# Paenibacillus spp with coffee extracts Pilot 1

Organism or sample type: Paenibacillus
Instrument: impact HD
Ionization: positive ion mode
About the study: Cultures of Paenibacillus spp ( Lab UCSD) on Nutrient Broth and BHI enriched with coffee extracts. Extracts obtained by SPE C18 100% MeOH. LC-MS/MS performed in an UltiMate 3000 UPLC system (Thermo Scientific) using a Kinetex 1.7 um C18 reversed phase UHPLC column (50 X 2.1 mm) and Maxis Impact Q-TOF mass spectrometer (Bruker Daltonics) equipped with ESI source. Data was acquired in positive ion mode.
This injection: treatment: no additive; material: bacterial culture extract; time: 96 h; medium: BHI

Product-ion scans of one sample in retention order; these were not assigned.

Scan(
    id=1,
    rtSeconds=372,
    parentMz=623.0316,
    peakList={540.004: 999, 623.031: 850, 477.985: 409, 558.014: 372, 393.962: 297, 475.988: 244, 455.983: 244, 413.968: 194, 331.942: 169, 415.967: 146, 351.949: 123, 541.006: 121, 457.976: 70, 289.929: 61, 333.938: 60, 290.913: 57, 291.923: 57, 125.957: 53, 269.921: 50, 353.944: 49, 228.964: 48, 416.953: 47}
)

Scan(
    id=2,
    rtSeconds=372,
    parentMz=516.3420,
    peakList={516.341: 999, 186.970: 88, 268.980: 49, 104.956: 36, 228.961: 27, 214.947: 18, 495.817: 14, 301.196: 13, 80.905: 11, 184.861: 11, 254.961: 10, 495.318: 9, 429.271: 8, 188.943: 7}
)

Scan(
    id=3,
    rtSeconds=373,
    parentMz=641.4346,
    peakList={641.435: 999, 228.963: 50, 301.200: 10, 104.955: 9, 175.107: 9, 612.405: 9, 184.861: 9, 186.974: 8, 639.401: 7, 611.411: 7, 392.976: 6}
)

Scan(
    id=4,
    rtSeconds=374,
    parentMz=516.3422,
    peakList={516.341: 999, 186.970: 78, 104.955: 47, 268.983: 38, 228.965: 22, 301.194: 17, 495.824: 15, 214.946: 14, 495.318: 12, 256.246: 11, 176.039: 7, 172.950: 6, 513.509: 6}
)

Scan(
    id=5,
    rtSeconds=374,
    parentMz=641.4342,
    peakList={641.434: 999, 228.964: 35, 186.971: 8, 64.932: 7, 104.953: 7, 214.947: 6, 612.904: 5}
)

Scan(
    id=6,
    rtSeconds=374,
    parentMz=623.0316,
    peakList={540.002: 999, 623.031: 790, 477.985: 408, 558.013: 287, 475.990: 271, 455.982: 216, 393.962: 198, 331.942: 162, 413.970: 145, 415.965: 113, 351.951: 106, 541.005: 97, 289.929: 89, 228.964: 85, 353.944: 63, 247.913: 52, 457.980: 51, 311.931: 49, 352.937: 49, 333.935: 44, 290.913: 43, 329.945: 42}
)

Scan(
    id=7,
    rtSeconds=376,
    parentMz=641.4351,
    peakList={641.436: 999, 228.963: 59, 214.946: 13, 172.954: 10, 186.969: 8, 104.955: 8, 519.266: 8, 188.943: 8, 117.057: 7, 128.923: 7, 612.414: 7, 230.936: 6, 557.874: 6}
)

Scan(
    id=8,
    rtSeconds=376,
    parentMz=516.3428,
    peakList={516.341: 999, 186.971: 183, 104.956: 92, 228.962: 64, 268.981: 55, 214.945: 27, 184.868: 20, 495.308: 16, 188.943: 14, 496.319: 13, 513.502: 13, 256.249: 10}
)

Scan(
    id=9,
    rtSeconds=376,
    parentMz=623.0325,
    peakList={540.003: 999, 623.032: 928, 477.985: 377, 558.015: 358, 393.963: 263, 475.988: 241, 455.982: 219, 413.970: 176, 331.942: 142, 415.964: 125, 541.006: 82, 351.949: 81, 457.977: 70, 228.963: 69, 289.927: 63, 329.946: 63, 269.920: 62, 353.947: 61, 373.957: 58, 311.934: 56, 559.017: 49, 287.932: 48}
)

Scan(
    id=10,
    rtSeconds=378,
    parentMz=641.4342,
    peakList={641.436: 999, 228.964: 158, 214.945: 26, 392.978: 24, 268.981: 22, 381.295: 18, 283.249: 18, 639.396: 18, 282.260: 17, 581.911: 16}
)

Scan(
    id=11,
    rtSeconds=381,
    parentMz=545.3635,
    peakList={545.363: 999, 228.963: 88, 104.955: 50, 186.970: 39, 381.288: 26, 524.337: 14, 268.981: 11, 64.933: 10, 214.946: 10, 185.102: 7, 524.841: 7, 157.099: 6, 429.273: 5, 90.939: 5}
)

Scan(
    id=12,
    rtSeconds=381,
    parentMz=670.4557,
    peakList={670.456: 999, 519.258: 31, 228.965: 17, 244.933: 10, 184.863: 10, 240.949: 9, 520.257: 8, 545.362: 8, 104.955: 7, 230.915: 6, 246.929: 6, 389.249: 6, 621.426: 6, 128.918: 5, 195.064: 5}
)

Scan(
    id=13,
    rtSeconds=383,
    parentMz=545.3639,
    peakList={545.363: 999, 228.963: 62, 104.955: 45, 186.971: 30, 524.338: 19, 524.838: 12, 214.945: 12, 381.291: 11, 184.862: 10, 543.389: 8, 157.093: 7, 525.341: 6}
)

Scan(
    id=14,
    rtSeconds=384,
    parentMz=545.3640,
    peakList={545.363: 999, 228.962: 107, 214.945: 27, 186.971: 23, 104.955: 16, 266.876: 16, 184.863: 15, 176.040: 13, 524.335: 12, 254.964: 9, 543.392: 9, 229.973: 8, 525.335: 8}
)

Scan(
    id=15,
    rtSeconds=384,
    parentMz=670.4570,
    peakList={670.456: 999, 519.258: 49, 228.962: 46, 214.946: 13, 186.970: 12, 633.421: 11, 520.258: 11, 188.946: 8, 80.907: 8, 268.985: 8, 640.424: 8, 244.946: 7, 648.192: 7, 663.094: 7, 184.865: 7, 195.066: 7, 221.964: 7}
)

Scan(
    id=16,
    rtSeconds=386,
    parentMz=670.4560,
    peakList={670.455: 999, 519.256: 94, 228.962: 67, 520.256: 30, 668.773: 28, 214.947: 25, 186.971: 24, 596.906: 19, 188.943: 16, 195.065: 15, 447.305: 15, 184.864: 15, 80.989: 14, 266.882: 14}
)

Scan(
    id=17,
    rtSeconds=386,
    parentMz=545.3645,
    peakList={545.362: 999, 228.963: 552, 184.864: 251, 214.944: 224, 186.971: 158, 175.010: 82, 176.042: 78, 266.874: 78, 104.954: 73, 244.933: 69, 474.288: 59, 268.981: 55, 172.952: 54}
)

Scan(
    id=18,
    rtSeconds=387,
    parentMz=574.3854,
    peakList={574.384: 999, 184.864: 26, 104.956: 13, 553.865: 12, 266.871: 11, 553.359: 10, 176.038: 9, 228.962: 9, 519.261: 9, 268.980: 8, 186.971: 7, 348.878: 7, 99.043: 5, 214.944: 5, 571.391: 5}
)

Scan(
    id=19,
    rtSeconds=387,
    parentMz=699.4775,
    peakList={699.477: 999, 228.964: 28, 670.954: 19, 184.864: 18, 519.256: 11, 148.922: 9, 175.106: 8, 346.769: 8, 671.455: 8, 302.843: 7, 244.939: 7, 404.743: 7}
)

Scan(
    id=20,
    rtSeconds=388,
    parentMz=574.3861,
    peakList={574.385: 999, 553.361: 12, 553.867: 11, 228.963: 9, 184.866: 8, 519.258: 7, 554.374: 7, 226.858: 7, 244.933: 6}
)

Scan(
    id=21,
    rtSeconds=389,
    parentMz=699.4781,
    peakList={699.477: 999, 228.963: 9, 574.388: 9, 214.952: 8, 186.971: 7, 104.955: 6, 519.265: 6, 184.861: 6, 233.152: 6, 157.075: 5, 256.142: 5}
)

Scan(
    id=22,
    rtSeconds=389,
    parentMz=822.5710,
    peakList={822.571: 999, 228.961: 104, 699.978: 69, 820.057: 63, 820.540: 61, 685.429: 59, 574.887: 58, 699.476: 49, 525.343: 41, 818.552: 40, 496.830: 34, 505.327: 34, 612.408: 33, 390.871: 32, 438.273: 32, 735.490: 31}
)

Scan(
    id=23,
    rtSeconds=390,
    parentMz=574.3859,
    peakList={574.385: 999, 266.873: 13, 553.364: 13, 186.970: 11, 329.233: 10, 228.963: 9, 157.096: 9, 571.411: 9, 268.981: 8, 553.862: 8, 184.864: 7, 104.955: 6, 176.042: 6}
)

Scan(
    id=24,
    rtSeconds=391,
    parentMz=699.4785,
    peakList={699.478: 999, 228.964: 15, 669.947: 10, 634.156: 9, 329.227: 9, 633.149: 8, 669.443: 7, 184.863: 7, 268.982: 6, 186.098: 6, 186.970: 6, 519.258: 6, 175.105: 6, 254.961: 5, 670.450: 5, 117.057: 5}
)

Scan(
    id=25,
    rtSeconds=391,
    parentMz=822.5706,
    peakList={822.571: 999, 820.041: 71, 699.473: 52, 228.965: 50, 699.979: 44, 519.262: 44, 820.557: 41, 175.103: 41, 215.118: 40, 447.292: 38, 819.792: 33, 214.947: 32, 438.776: 31, 496.824: 31, 496.329: 30, 786.521: 30, 819.537: 30, 157.077: 28, 302.189: 28}
)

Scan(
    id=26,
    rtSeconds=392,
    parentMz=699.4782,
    peakList={699.476: 999, 117.058: 17, 329.234: 10, 669.444: 10, 104.956: 10, 669.950: 9, 695.963: 8, 346.776: 8, 228.960: 8}
)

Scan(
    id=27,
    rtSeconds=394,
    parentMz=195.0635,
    peakList={138.035: 999, 195.064: 294, 110.035: 213, 123.010: 194, 154.045: 56, 83.017: 52, 69.002: 37, 178.098: 36, 151.068: 31, 169.104: 30, 98.022: 28, 139.035: 28, 109.001: 27}
)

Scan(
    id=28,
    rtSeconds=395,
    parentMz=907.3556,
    peakList={907.355: 999, 515.191: 11}
)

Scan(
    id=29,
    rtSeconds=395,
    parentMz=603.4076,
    peakList={603.406: 999, 519.257: 90, 520.259: 23, 582.381: 11, 582.879: 8, 601.470: 6, 228.963: 6, 601.053: 6, 600.728: 6, 521.259: 6, 104.956: 5, 184.861: 5}
)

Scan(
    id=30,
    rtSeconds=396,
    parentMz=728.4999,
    peakList={728.499: 999, 685.438: 266, 686.441: 129, 687.447: 35, 698.970: 10, 519.255: 10, 194.977: 10, 685.353: 10, 688.447: 9, 175.106: 8, 117.057: 6, 684.706: 6, 699.466: 6, 642.458: 6, 725.458: 6, 726.649: 5}
)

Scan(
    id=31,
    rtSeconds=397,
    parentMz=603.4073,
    peakList={603.408: 999, 519.258: 84, 520.263: 20, 601.062: 10, 582.888: 9, 184.864: 7, 582.382: 7, 228.964: 6, 186.972: 6}
)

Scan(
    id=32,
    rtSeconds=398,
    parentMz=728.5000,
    peakList={728.499: 999, 685.437: 230, 686.442: 90, 687.444: 24, 698.461: 9, 117.056: 9, 194.980: 8, 699.487: 8, 184.864: 7, 519.251: 6, 186.972: 6, 642.428: 6, 726.484: 6, 175.109: 5, 698.979: 5}
)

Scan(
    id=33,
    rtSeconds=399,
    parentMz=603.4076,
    peakList={603.406: 999, 519.258: 103, 520.263: 30, 582.383: 10, 184.863: 8, 601.469: 7, 582.881: 6, 346.777: 6, 268.982: 6, 601.414: 6, 104.957: 5}
)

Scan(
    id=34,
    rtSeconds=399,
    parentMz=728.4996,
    peakList={728.500: 999, 685.438: 232, 686.440: 96, 687.450: 25, 184.862: 10, 519.259: 8, 175.109: 7, 117.054: 7, 228.962: 7, 389.242: 6, 268.980: 6, 698.459: 5, 698.969: 5}
)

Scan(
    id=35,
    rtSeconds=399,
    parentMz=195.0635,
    peakList={138.035: 999, 110.035: 216, 195.062: 178, 123.008: 145, 139.036: 47, 83.019: 37}
)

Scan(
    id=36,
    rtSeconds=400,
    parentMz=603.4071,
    peakList={603.407: 999, 519.258: 176, 520.261: 48, 184.863: 17, 521.261: 15, 228.961: 12, 582.887: 12, 582.387: 12, 600.723: 11, 186.970: 8, 254.968: 8, 104.953: 7, 172.951: 6, 600.390: 6, 284.796: 6, 266.873: 6, 601.517: 6, 346.773: 5, 226.858: 5, 157.094: 5, 601.457: 5}
)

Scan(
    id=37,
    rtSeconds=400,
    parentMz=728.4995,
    peakList={728.499: 999, 685.438: 355, 686.440: 120, 687.445: 29, 688.450: 13, 519.257: 12, 184.863: 12, 186.970: 11, 632.422: 11, 194.979: 10, 591.495: 10, 228.963: 10, 175.107: 9, 699.465: 9, 707.006: 8, 185.865: 8, 233.159: 8, 242.831: 8, 505.329: 7}
)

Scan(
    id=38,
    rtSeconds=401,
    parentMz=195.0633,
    peakList={138.035: 999, 110.035: 377, 195.063: 282, 123.009: 193, 139.038: 125, 109.003: 83, 151.070: 58, 83.018: 55, 154.041: 39, 98.023: 28}
)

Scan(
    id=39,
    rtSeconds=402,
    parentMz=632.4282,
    peakList={632.428: 999, 184.863: 18, 629.409: 16, 611.904: 15, 630.075: 12, 346.782: 11, 157.093: 10, 495.295: 9, 228.960: 8, 611.406: 8, 162.879: 7, 554.310: 7, 413.258: 7, 629.735: 6, 186.971: 6, 603.398: 6, 266.878: 6, 496.315: 6, 158.121: 6}
)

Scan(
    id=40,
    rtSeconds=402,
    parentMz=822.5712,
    peakList={822.570: 999, 757.518: 60, 820.548: 58, 729.005: 55, 820.316: 45, 728.495: 30, 554.369: 29, 228.959: 28, 729.513: 26, 583.393: 24, 786.538: 22, 819.559: 22, 780.025: 22, 496.325: 21, 809.047: 21, 438.279: 21, 758.026: 21, 795.544: 20, 808.797: 19, 787.046: 19, 737.503: 18, 820.788: 18}
)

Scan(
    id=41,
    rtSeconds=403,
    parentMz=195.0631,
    peakList={138.035: 999, 110.035: 305, 195.064: 266, 123.010: 119, 139.037: 69, 83.019: 57, 154.043: 45, 109.005: 38, 98.023: 29}
)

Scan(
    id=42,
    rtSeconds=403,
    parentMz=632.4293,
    peakList={632.429: 999, 629.742: 10, 184.865: 8, 630.076: 7, 611.909: 6, 611.415: 6, 629.412: 5}
)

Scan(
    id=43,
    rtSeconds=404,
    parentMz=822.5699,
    peakList={822.569: 999, 757.520: 120, 758.022: 92, 728.992: 32, 779.539: 28, 758.526: 27, 808.547: 26, 467.300: 23, 409.258: 23, 786.529: 22, 820.062: 22, 685.444: 19, 268.978: 19, 728.500: 19, 380.238: 19, 793.542: 19, 583.401: 18, 727.996: 18, 686.437: 18, 776.514: 17, 795.559: 17, 787.521: 16}
)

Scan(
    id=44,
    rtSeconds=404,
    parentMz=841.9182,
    peakList={841.917: 999, 822.234: 187, 757.520: 186, 822.569: 144, 758.023: 125, 822.902: 101, 758.521: 69, 823.238: 65, 467.307: 40, 641.432: 29, 525.846: 28, 759.032: 26, 839.559: 24, 823.573: 23, 496.325: 23, 809.061: 23, 797.777: 23, 798.299: 22, 798.033: 20, 809.287: 20, 641.927: 19, 346.773: 19}
)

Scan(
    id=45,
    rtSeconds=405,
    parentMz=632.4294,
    peakList={632.429: 999, 184.863: 9, 611.401: 7, 629.744: 7, 629.396: 6, 630.413: 5, 630.070: 5, 157.093: 5}
)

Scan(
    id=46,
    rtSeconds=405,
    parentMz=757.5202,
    peakList={757.521: 999, 413.259: 42, 754.508: 10, 755.495: 9, 632.929: 9, 184.864: 8, 414.265: 8, 755.023: 7, 233.158: 6, 519.259: 6, 727.488: 6, 686.432: 6, 632.419: 6, 717.967: 6, 728.493: 6, 755.248: 6, 175.109: 5, 331.199: 5, 714.481: 5, 733.445: 5, 754.271: 5}
)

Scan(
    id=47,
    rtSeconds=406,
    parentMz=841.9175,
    peakList={841.917: 999, 757.518: 190, 758.023: 146, 822.569: 125, 822.905: 114, 822.233: 102, 758.525: 60, 823.234: 42, 797.785: 38, 823.564: 30, 496.330: 27, 797.544: 24, 757.010: 24, 612.407: 23, 823.313: 22, 409.259: 20, 641.426: 20, 795.540: 20, 467.300: 18, 759.026: 18, 798.282: 18, 228.965: 16}
)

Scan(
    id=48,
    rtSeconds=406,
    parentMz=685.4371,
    peakList={685.438: 999, 683.461: 99, 519.257: 49, 520.261: 27, 184.861: 17, 662.943: 12, 346.773: 11, 186.969: 11, 284.804: 10, 654.444: 10, 188.945: 9, 266.878: 9, 64.933: 8, 128.920: 8, 268.979: 8, 104.956: 7, 347.778: 7, 437.191: 7}
)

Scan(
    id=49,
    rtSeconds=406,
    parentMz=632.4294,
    peakList={632.429: 999, 629.743: 8, 611.408: 8, 611.905: 6, 157.093: 6, 612.406: 6, 629.407: 6, 228.963: 5, 184.863: 5, 630.073: 5}
)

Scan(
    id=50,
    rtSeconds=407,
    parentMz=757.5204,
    peakList={757.519: 999, 632.425: 17, 686.432: 11, 413.251: 10, 175.105: 10, 184.862: 9, 754.516: 9, 754.003: 8, 755.499: 8, 727.503: 8, 754.253: 8, 728.490: 8, 117.056: 7, 346.775: 6, 683.961: 6, 632.933: 6, 228.962: 5, 754.769: 5, 721.485: 5, 519.259: 5, 755.429: 5, 755.746: 5}
)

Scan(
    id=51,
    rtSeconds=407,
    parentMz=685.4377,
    peakList={685.437: 999, 683.463: 167, 519.260: 57, 184.862: 26, 520.262: 21, 228.965: 20, 421.124: 12, 186.970: 12, 661.450: 11, 683.782: 11, 176.043: 11, 632.427: 10, 214.945: 10, 104.957: 9, 266.871: 8}
)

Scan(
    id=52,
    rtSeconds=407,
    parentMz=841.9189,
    peakList={841.918: 999, 757.522: 172, 822.236: 120, 822.902: 114, 758.026: 100, 822.575: 82, 823.577: 40, 758.524: 37, 823.243: 33, 797.789: 32, 798.040: 28, 467.302: 25, 798.543: 24, 809.542: 24, 496.321: 22, 554.369: 21, 808.782: 21, 438.281: 19, 839.552: 19, 798.294: 19, 795.542: 18, 759.030: 17}
)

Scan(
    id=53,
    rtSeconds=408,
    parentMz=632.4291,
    peakList={632.429: 999, 629.427: 12, 157.093: 11, 184.863: 11, 346.775: 11, 228.963: 9, 611.405: 8, 284.800: 7, 266.878: 7, 384.765: 6, 629.743: 6, 254.968: 6, 242.832: 6, 104.957: 6, 347.779: 6, 630.074: 5, 268.982: 5, 612.411: 5}
)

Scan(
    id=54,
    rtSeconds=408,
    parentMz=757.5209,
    peakList={757.520: 999, 754.263: 30, 754.516: 19, 754.756: 14, 755.505: 12, 184.866: 12, 661.449: 11, 346.776: 10, 686.462: 9, 754.016: 9, 186.974: 9, 755.752: 9, 117.056: 9, 727.488: 8, 104.956: 8, 662.454: 8, 665.460: 8, 709.964: 7, 734.505: 7, 743.253: 7, 214.945: 7, 446.708: 7}
)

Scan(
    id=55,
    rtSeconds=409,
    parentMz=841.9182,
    peakList={841.918: 999, 822.574: 152, 822.239: 121, 757.520: 118, 758.022: 82, 822.904: 82, 758.525: 44, 798.291: 34, 823.236: 32, 809.057: 31, 797.786: 30, 823.570: 30, 756.517: 29, 438.284: 28, 757.015: 28, 409.256: 23, 808.811: 22, 809.300: 21, 809.556: 20, 795.545: 17, 798.047: 17, 838.574: 17}
)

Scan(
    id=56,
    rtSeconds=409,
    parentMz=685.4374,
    peakList={685.438: 999, 683.466: 238, 519.260: 48, 520.264: 34, 421.125: 16, 228.964: 15, 266.873: 12, 184.863: 11, 284.797: 11, 662.941: 9, 237.088: 9, 648.440: 9, 422.131: 9, 663.785: 8, 661.486: 8}
)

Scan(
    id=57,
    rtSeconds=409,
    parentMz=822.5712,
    peakList={822.569: 999, 786.541: 125, 787.046: 72, 787.554: 52, 685.431: 47, 757.521: 46, 758.025: 33, 758.522: 27, 821.050: 23, 788.049: 23, 819.548: 21, 519.264: 20, 820.557: 20, 496.321: 20, 467.302: 18, 680.466: 16, 467.803: 16, 583.898: 16, 802.030: 16, 447.288: 15, 525.864: 15, 776.279: 15}
)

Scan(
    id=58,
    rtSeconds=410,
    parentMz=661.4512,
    peakList={661.450: 999, 184.863: 20, 519.257: 19, 551.324: 15, 632.440: 13, 495.266: 13, 659.205: 13, 659.448: 11, 157.094: 10, 607.387: 8, 284.798: 7, 266.876: 7, 346.776: 7, 659.526: 7, 228.962: 6, 268.985: 6, 348.879: 6, 659.104: 5, 659.944: 5}
)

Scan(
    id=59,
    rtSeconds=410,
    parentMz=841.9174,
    peakList={841.916: 999, 822.568: 137, 822.233: 99, 757.524: 92, 822.905: 72, 758.016: 67, 798.038: 32, 823.235: 32, 797.791: 29, 496.832: 28, 438.286: 27, 838.563: 26, 758.525: 25, 409.259: 24, 823.563: 24, 808.790: 24, 117.055: 23, 798.294: 22, 661.445: 19, 839.558: 19, 809.544: 18, 823.310: 18}
)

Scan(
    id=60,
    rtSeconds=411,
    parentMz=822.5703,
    peakList={822.569: 999, 786.543: 196, 787.044: 135, 787.538: 52, 685.437: 30, 184.862: 28, 117.056: 27, 758.026: 26, 215.120: 23, 762.169: 19, 380.236: 19, 820.547: 19, 788.046: 18, 809.308: 18, 757.515: 18, 409.254: 17, 778.530: 16, 728.998: 16, 228.963: 16, 175.107: 16, 820.052: 15, 819.807: 15}
)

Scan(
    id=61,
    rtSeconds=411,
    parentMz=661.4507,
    peakList={661.451: 999, 551.329: 9, 184.863: 8, 659.203: 8, 495.259: 8, 519.257: 7, 157.094: 7}
)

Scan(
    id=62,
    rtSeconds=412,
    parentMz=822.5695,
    peakList={822.570: 999, 786.545: 273, 787.043: 202, 787.539: 82, 788.046: 42, 820.570: 32, 438.284: 28, 467.306: 24, 661.456: 23, 757.516: 22, 809.307: 22, 612.423: 21, 685.442: 21, 525.855: 20, 409.255: 20, 820.817: 19, 519.258: 19, 821.054: 18, 809.040: 17, 734.511: 17, 776.282: 17, 186.100: 17}
)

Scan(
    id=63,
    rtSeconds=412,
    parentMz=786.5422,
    peakList={786.540: 999, 757.524: 17, 184.863: 16, 661.955: 16, 661.452: 13, 756.506: 13, 117.056: 11, 772.286: 11, 783.534: 11, 467.100: 10, 346.776: 9, 366.807: 9, 785.019: 8, 784.041: 8, 327.003: 7, 214.946: 7, 285.019: 7, 331.207: 7, 726.820: 7, 519.255: 6, 772.773: 6, 729.134: 6}
)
